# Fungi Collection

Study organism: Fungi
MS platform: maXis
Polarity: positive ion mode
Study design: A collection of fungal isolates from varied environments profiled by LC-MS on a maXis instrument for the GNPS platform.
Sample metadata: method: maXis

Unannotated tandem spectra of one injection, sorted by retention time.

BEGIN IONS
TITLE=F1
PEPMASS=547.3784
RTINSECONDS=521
163.0781 2
177.0875 100
178.0921 16
193.1181 18
207.0966 14
208.0934 4
209.1104 4
221.1056 3
223.1266 7
224.1328 3
249.1519 2
253.1346 15
254.1524 7
261.2170 4
269.1475 4
283.1421 5
295.1866 19
296.1853 6
297.1801 3
299.1886 6
325.1951 23
326.2017 5
337.2297 4
338.2357 4
355.2118 6
367.2383 13
371.2439 25
372.2463 7
401.2574 4
409.2543 4
413.2843 19
414.2844 8
443.2978 15
444.2990 2
485.3307 4
485.3420 5
END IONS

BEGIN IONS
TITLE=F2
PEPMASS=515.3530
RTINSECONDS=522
163.0595 6
177.0866 100
178.0903 8
191.0877 9
193.1127 35
207.0956 15
223.1219 13
224.1253 4
249.1482 6
253.1313 22
254.1351 4
283.1482 7
295.1862 15
296.1764 4
325.1842 17
326.1647 7
326.2008 9
337.2420 6
367.2417 21
368.2234 7
371.2352 38
372.2404 13
413.2819 32
443.2986 12
485.2867 8
485.3248 6
END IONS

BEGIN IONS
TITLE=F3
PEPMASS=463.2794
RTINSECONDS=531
355.2145 9
356.2203 7
461.0795 4
463.2756 100
END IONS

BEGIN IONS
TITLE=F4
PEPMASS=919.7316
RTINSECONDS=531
121.1034 13
135.1235 16
155.1013 9
179.1470 7
317.2007 12
318.1859 7
318.2114 16
319.2156 20
321.2334 14
453.9255 8
549.1982 10
550.2737 8
601.4780 11
602.4823 10
602.5286 8
619.4941 10
631.4378 9
635.4255 10
637.4849 25
638.4930 8
639.4203 9
639.4671 11
639.5163 25
640.4897 18
640.5352 12
641.5035 21
789.9208 9
789.9886 26
900.7398 11
915.7123 29
916.5818 9
916.6293 13
916.6954 34
916.7489 23
917.7283 60
919.7410 100
END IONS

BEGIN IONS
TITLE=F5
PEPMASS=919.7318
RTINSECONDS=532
121.0947 17
276.1287 15
293.1865 15
317.2089 47
319.2235 56
320.2292 17
321.2313 25
339.2672 15
425.2812 15
599.4908 16
601.5107 15
617.4812 18
619.4885 22
619.5332 17
635.4550 30
637.4866 59
638.4781 24
639.4486 33
641.4456 18
642.4824 24
677.9820 17
789.9521 32
789.9922 45
804.3522 22
880.7522 16
915.6830 76
916.6946 43
917.6007 35
917.7159 97
919.7308 100
END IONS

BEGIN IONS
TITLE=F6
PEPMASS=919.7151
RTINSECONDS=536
317.2005 48
319.2214 23
321.2446 14
337.2478 12
339.2896 12
477.3936 22
565.9651 17
618.4438 20
619.5011 22
619.5435 17
636.4139 13
636.4645 12
637.4126 16
637.4696 61
638.4337 31
639.5040 40
640.5134 15
641.4586 20
642.4922 13
789.9487 24
789.9967 23
790.9838 12
914.6980 12
915.5900 16
915.6843 49
916.6479 26
916.7009 56
917.7025 100
919.7251 88
END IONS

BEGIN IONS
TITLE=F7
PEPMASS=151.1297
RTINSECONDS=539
120.0804 8
121.0851 2
134.0959 28
135.1043 100
136.1062 16
151.1299 17
END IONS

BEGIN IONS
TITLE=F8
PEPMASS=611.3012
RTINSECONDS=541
210.1037 5
315.1342 10
366.9035 5
449.2161 7
461.1852 7
490.1947 6
491.1971 5
491.2494 9
533.2858 100
534.2866 33
535.2394 10
535.2911 12
551.2994 59
552.2553 14
552.3028 15
611.2950 16
END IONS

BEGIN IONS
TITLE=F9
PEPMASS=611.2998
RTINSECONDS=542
297.1195 5
447.1671 5
449.2092 7
463.2191 9
497.2318 7
533.2787 100
534.2723 33
535.2632 5
535.3018 16
551.2886 44
552.3085 24
553.2416 5
574.3106 6
592.5019 5
611.3059 18
END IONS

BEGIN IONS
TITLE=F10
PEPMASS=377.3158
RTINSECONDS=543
95.0945 7
121.0872 6
121.1048 17
125.1432 13
126.1366 5
141.0506 5
141.0736 6
142.0796 13
143.0835 6
155.0808 6
156.0860 7
157.0967 18
159.1154 19
169.0939 7
183.1192 16
192.2342 9
197.1332 15
198.1297 5
199.1425 11
211.1400 9
225.1598 9
237.1544 8
251.1791 13
252.1874 9
253.1928 15
254.1878 9
293.2253 5
295.2324 6
377.3153 100
END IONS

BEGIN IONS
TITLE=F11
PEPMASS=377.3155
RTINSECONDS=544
109.0964 4
123.1187 6
125.1259 15
129.0733 4
135.1147 4
141.0653 4
142.0857 4
143.0845 5
145.0872 4
155.0082 4
155.0780 5
157.0985 27
159.1160 18
169.0927 4
171.1031 4
182.0899 7
183.1174 7
185.1308 5
195.1133 7
196.1104 4
197.1221 7
200.1423 4
209.1316 7
211.1407 8
225.1589 9
237.1626 14
239.1588 7
251.1712 19
252.1842 8
253.1943 15
254.1768 6
279.1810 6
293.2185 9
307.2253 5
375.3046 8
377.3126 100
END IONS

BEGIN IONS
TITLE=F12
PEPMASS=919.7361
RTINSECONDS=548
251.0220 36
317.2000 33
369.1607 24
601.5070 31
637.4930 32
638.4738 38
640.5070 29
677.9307 38
789.9327 88
915.6976 31
916.6079 36
916.6661 33
917.6119 39
917.6564 33
917.7086 100
END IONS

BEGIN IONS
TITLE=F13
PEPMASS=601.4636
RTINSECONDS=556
177.0859 100
178.0862 12
179.1031 10
191.1048 7
193.1164 54
194.1216 7
207.0902 6
209.1563 11
223.1261 14
249.1492 11
250.1424 7
265.1762 6
295.1798 44
296.1898 11
311.2206 9
337.2271 41
338.2195 7
338.2425 9
367.2286 27
368.2164 6
368.2484 6
409.2943 13
410.2894 6
455.3282 79
456.3378 36
457.3354 5
497.3385 7
497.3738 16
498.3690 8
511.3727 8
527.3806 18
528.3746 6
528.4004 5
545.3288 7
599.3563 18
599.3998 13
END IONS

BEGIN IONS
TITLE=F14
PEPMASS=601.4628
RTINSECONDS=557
163.0800 3
177.0866 100
178.0919 11
179.1024 6
191.0933 3
193.1188 56
194.1216 6
207.0988 7
209.1391 5
223.1172 8
249.1520 11
265.1664 3
295.1871 11
296.1888 5
311.2213 8
337.2313 27
338.2352 6
339.2287 3
367.2460 16
368.2193 3
368.2526 3
409.2939 17
410.2938 4
455.3273 51
456.3296 22
457.3308 5
473.3354 2
497.3799 9
498.3337 4
498.3879 3
527.3708 12
528.3885 9
533.3066 3
545.3712 3
545.4083 4
599.4072 15
END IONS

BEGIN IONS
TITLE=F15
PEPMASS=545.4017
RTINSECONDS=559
177.0839 100
178.0895 11
193.1177 6
207.0874 38
208.0948 11
223.1381 12
253.1128 9
253.1340 15
254.1444 7
283.1473 30
284.1480 11
329.1822 14
359.1985 11
437.3133 15
438.2928 10
513.3675 13
END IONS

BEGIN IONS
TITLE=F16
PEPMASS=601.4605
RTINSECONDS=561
163.0657 5
177.0865 100
178.0873 7
179.1021 4
193.1156 85
194.1118 13
207.1020 7
209.1554 7
223.1208 15
224.1252 7
265.1646 4
294.8103 5
295.1884 21
296.1969 7
311.2193 6
337.2217 41
338.2187 7
367.2356 16
409.2943 8
410.2999 8
455.3300 60
456.3387 13
457.2988 6
457.3376 13
497.3703 9
498.3352 6
512.3908 4
527.3330 8
527.3873 14
528.3902 5
533.2538 4
545.4153 6
599.3881 8
599.4249 8
END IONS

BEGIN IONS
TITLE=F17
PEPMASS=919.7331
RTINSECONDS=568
150.0915 23
261.1215 16
317.2122 31
318.1743 16
319.2218 37
320.2226 16
321.2351 43
339.2535 17
618.5331 27
636.4439 17
637.4822 27
638.4957 34
639.4849 27
790.0052 17
915.6646 36
915.7255 50
916.5807 20
916.6884 41
917.7010 78
919.7451 100
END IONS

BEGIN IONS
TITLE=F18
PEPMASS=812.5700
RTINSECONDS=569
134.0922 6
135.1005 16
150.1242 100
151.1290 22
265.2483 6
341.0988 6
529.3437 6
551.3070 10
562.2199 12
641.5363 5
809.3900 18
809.4424 25
809.5888 6
810.4036 10
810.4379 11
810.5923 6
812.5693 6
END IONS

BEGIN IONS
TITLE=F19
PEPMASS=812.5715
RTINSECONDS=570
131.0893 8
135.1076 9
150.1254 100
151.1217 10
237.1614 6
309.0664 9
562.2208 12
580.2147 8
580.2549 8
809.3584 7
809.4282 19
809.5590 7
810.3876 8
810.4062 11
810.4482 13
810.5204 9
END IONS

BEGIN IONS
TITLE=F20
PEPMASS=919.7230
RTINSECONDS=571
155.1366 45
171.1066 46
259.0784 44
330.1991 44
617.5300 82
635.4523 67
637.4797 43
640.4905 43
641.5080 72
677.9600 56
678.9783 46
789.9124 82
789.9874 57
915.6063 71
915.6782 51
916.6287 62
917.6608 54
917.7335 100
END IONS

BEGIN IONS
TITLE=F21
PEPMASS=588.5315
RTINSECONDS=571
177.0875 100
178.0882 10
179.1066 5
193.1187 25
223.1286 21
224.1317 4
239.1609 4
253.1434 7
265.1703 6
295.1859 30
296.1844 4
306.2769 51
307.2821 24
308.2940 15
311.2321 5
324.2866 18
325.1684 6
325.2006 8
326.3002 7
327.3061 6
337.2402 9
338.2351 6
341.2224 14
367.2499 21
368.2457 4
383.2756 13
413.2838 33
414.2869 7
439.2905 4
443.2848 5
455.3301 16
456.3131 5
485.3437 16
486.3517 4
503.3491 5
586.4937 4
END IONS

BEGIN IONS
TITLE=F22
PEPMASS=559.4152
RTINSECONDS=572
177.0875 100
178.0867 13
179.1047 4
191.1040 6
193.1179 34
194.1220 6
207.0941 9
223.1291 8
249.1446 3
253.1287 3
295.1832 32
296.1884 7
311.1932 2
311.2237 2
325.1946 8
337.2330 21
338.2377 4
367.2436 22
368.2430 7
369.2353 3
409.2896 8
413.2848 42
414.2874 11
415.2818 2
455.3326 32
456.3304 6
457.3226 2
485.3396 17
486.3271 5
486.3420 6
503.3557 2
END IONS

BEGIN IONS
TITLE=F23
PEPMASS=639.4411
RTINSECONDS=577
163.0656 4
177.0871 100
179.0840 4
207.0995 48
208.1011 7
239.1225 5
253.1296 5
281.0335 4
283.1472 26
301.1576 4
329.1939 7
359.2025 17
360.1979 6
437.2936 9
438.3064 4
455.3044 4
467.3058 6
499.3366 8
500.2969 6
500.3446 4
531.3360 9
531.3678 13
532.3694 4
543.3232 6
543.3720 7
562.1868 4
562.2501 4
575.3713 11
575.4003 24
576.3539 6
576.3943 7
577.3902 4
580.2581 5
607.4103 48
608.4105 25
609.4172 7
END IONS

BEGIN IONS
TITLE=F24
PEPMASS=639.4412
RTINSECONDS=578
164.0715 3
165.0868 3
177.0891 100
178.0908 9
207.0963 26
208.1012 7
209.1143 3
239.1251 5
253.1392 6
281.0551 3
283.1506 21
284.1478 3
329.1943 5
359.2020 18
360.2054 3
437.2907 9
438.2756 5
467.3073 4
469.3270 5
470.2827 3
499.3124 3
499.3464 6
511.3405 3
531.3624 8
532.3774 3
543.3107 3
543.3600 5
544.3605 4
562.2465 4
575.3808 17
576.3878 6
580.2416 4
581.2365 3
607.4169 55
608.4171 16
609.4280 6
END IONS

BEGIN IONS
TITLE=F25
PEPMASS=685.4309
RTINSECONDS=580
372.0379 5
373.0499 12
377.0479 5
683.2701 7
683.4164 7
683.8802 9
685.4283 100
END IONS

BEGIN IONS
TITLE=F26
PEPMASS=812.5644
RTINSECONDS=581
134.0995 4
135.1073 12
150.1258 100
151.1282 21
152.1216 6
179.1397 5
429.4399 5
435.1163 4
473.1441 3
534.2546 5
551.3128 3
562.2468 7
578.2692 5
809.4324 8
809.5506 5
810.3822 5
810.4379 10
810.5396 7
END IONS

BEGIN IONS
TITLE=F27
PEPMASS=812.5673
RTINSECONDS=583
135.1002 6
150.1264 100
151.1297 18
281.0714 4
346.1077 3
562.2165 4
562.2527 6
809.4400 8
809.5682 4
810.3876 12
810.4368 8
END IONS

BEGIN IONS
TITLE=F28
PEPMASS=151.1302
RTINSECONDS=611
82.9935 5
89.9981 6
107.0741 4
108.0136 7
109.0161 5
110.0092 12
120.0766 23
121.0873 7
128.0235 6
129.0130 7
134.0472 5
134.0949 37
134.9463 4
135.1033 100
136.1107 14
138.0156 9
139.0190 7
143.9726 4
151.1308 20
END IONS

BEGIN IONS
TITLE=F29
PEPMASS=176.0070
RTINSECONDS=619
97.9932 28
106.9995 57
107.9888 11
116.0040 100
117.0003 8
117.9333 5
118.0013 7
119.9114 5
125.0086 20
134.9513 5
136.9993 31
138.0033 4
139.0029 5
139.0488 7
146.0034 29
147.0076 14
165.0077 8
END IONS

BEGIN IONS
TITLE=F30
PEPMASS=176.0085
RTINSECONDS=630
90.9785 5
97.9933 32
98.9945 8
106.9994 59
107.9961 8
108.9958 5
116.0052 100
116.9803 4
117.0040 14
125.0098 21
126.0120 6
132.0798 9
136.9997 41
137.9982 10
138.9949 9
146.0043 50
147.0058 13
END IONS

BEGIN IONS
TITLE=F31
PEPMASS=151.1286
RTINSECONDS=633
90.0049 11
99.0036 10
108.0234 18
114.0081 11
116.9349 9
120.0818 33
129.0085 15
134.0970 64
135.1045 100
136.1046 24
138.0210 13
139.0021 9
143.9300 10
151.1276 30
END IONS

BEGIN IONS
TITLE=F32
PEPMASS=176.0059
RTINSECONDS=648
90.9867 5
97.9938 31
98.9593 5
98.9787 10
99.9880 6
101.0053 5
106.9991 46
107.9961 4
116.0049 100
117.0008 15
117.9773 5
118.0027 11
125.0099 26
131.9996 7
136.9976 74
138.0005 11
138.9970 5
146.0073 94
147.0022 9
148.0009 11
156.0099 6
158.9511 5
END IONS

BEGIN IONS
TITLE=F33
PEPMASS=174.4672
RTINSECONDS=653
97.9926 45
98.9947 6
106.9992 47
108.0002 16
108.9987 5
116.0049 100
116.9959 7
117.9869 6
125.0023 8
132.0050 10
136.9965 36
137.9968 7
146.0060 85
146.9893 7
147.0080 11
END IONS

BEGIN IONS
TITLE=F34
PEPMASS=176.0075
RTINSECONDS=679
97.9928 49
98.9922 6
99.9879 8
101.0059 12
106.9985 74
107.9945 13
108.9938 19
116.0057 84
116.9967 10
117.0111 9
117.9344 6
118.0015 13
119.9198 6
125.0092 22
126.0055 9
129.9870 8
134.9447 7
136.9998 75
137.9975 12
138.9421 6
140.9577 6
146.0049 100
147.0023 17
148.0074 15
148.9454 11
END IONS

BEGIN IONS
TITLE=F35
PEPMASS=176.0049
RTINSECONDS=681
97.9953 21
100.9983 5
106.9987 44
107.9964 6
116.0034 100
116.9948 4
117.0062 23
117.9991 10
125.0092 31
136.9993 38
137.9971 10
138.9937 6
141.9549 9
146.0054 67
147.0033 11
155.0223 5
158.0016 8
158.9526 12
END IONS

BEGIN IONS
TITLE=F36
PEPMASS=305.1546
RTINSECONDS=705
120.9960 6
146.9931 12
165.0047 9
224.9837 5
225.0134 11
226.9907 6
305.1570 100
END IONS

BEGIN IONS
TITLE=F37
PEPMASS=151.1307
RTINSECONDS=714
107.0681 6
108.0157 6
120.0770 7
122.0842 7
123.0934 7
134.0963 58
135.1050 100
136.1049 23
138.0206 8
151.1299 36
END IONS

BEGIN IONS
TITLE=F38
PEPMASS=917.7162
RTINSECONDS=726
207.1032 45
677.9741 98
917.7173 100
END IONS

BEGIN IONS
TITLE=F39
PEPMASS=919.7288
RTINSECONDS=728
265.2577 39
317.1826 41
319.2380 38
339.9342 42
565.9286 60
566.9586 63
603.5012 38
637.4794 40
677.9857 100
737.5927 38
789.9614 88
790.0038 68
915.6804 43
916.6630 61
916.7094 79
917.6545 82
917.7031 97
919.7310 78
END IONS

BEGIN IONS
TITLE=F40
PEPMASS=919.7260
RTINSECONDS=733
137.1275 33
319.2094 60
641.5055 54
677.9348 49
789.9532 41
790.0104 62
915.6324 55
915.6746 100
916.6221 33
916.6763 43
917.6289 88
917.7185 61
END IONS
